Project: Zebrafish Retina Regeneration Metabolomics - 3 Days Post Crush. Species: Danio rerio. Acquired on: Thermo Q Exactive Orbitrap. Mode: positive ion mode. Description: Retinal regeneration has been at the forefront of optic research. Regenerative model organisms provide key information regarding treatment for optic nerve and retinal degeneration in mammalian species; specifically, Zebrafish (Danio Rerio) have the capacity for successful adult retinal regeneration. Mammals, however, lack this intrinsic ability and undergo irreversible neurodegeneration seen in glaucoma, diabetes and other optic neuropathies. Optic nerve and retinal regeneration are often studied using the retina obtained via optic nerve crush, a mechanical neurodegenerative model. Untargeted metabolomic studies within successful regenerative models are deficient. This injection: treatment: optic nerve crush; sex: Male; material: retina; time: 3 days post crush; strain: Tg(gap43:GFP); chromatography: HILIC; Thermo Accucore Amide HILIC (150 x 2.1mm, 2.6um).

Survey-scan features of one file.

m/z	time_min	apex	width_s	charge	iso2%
241.048	7.32	2.5e5	6	-	-
166.062	7.32	2.3e5	6	-	-
243.026	7.34	3.5e6	5	-	-
265.008	7.34	8.4e5	4	-	-
260.053	7.34	7.9e5	4	-	-
336.087	7.34	5.7e5	7	-	-
204.098	7.36	2.8e5	7	-	-
258.061	7.36	1.8e5	7	-	-
136.022	7.37	1.1e6	44	-	-
258.070	7.37	1.6e5	5	-	-
248.113	7.39	2.3e6	5	1	-
275.135	7.39	1.2e6	5	1	-
255.176	7.39	9.7e5	6	-	-
262.103	7.39	7.3e5	7	-	-
329.057	7.39	5.6e5	47	1	-
270.110	7.39	5.1e5	5	-	-
505.176	7.39	5.1e5	9	-	-
697.251	7.39	4.0e5	4	-	-
603.153	7.39	3.4e5	9	-	-
166.097	7.39	3.2e5	7	-	-
175.071	7.39	2.3e5	6	-	-
133.080	7.39	2.0e5	22	-	-
411.144	7.39	1.7e5	7	-	-
333.140	7.39	1.5e5	4	-	-
218.186	7.39	1.5e5	6	-	-
193.082	7.41	2.9e6	6	1	-
528.161	7.41	1.9e6	10	1	4
259.086	7.41	7.3e5	18	1	-
263.087	7.41	6.1e5	6	-	-
221.077	7.41	5.0e5	5	-	-
245.077	7.41	4.2e5	7	-	-
234.108	7.43	1.8e6	5	1	-
277.103	7.43	8.9e5	6	1	-
217.082	7.43	6.7e5	6	-	-
647.117	7.43	3.9e5	6	1	-
251.124	7.43	3.4e5	27	-	-
263.135	7.43	3.3e5	5	-	-
398.129	7.43	2.5e5	5	-	-
136.062	7.43	2.4e5	15	-	-
284.053	7.43	2.3e5	13	-	-
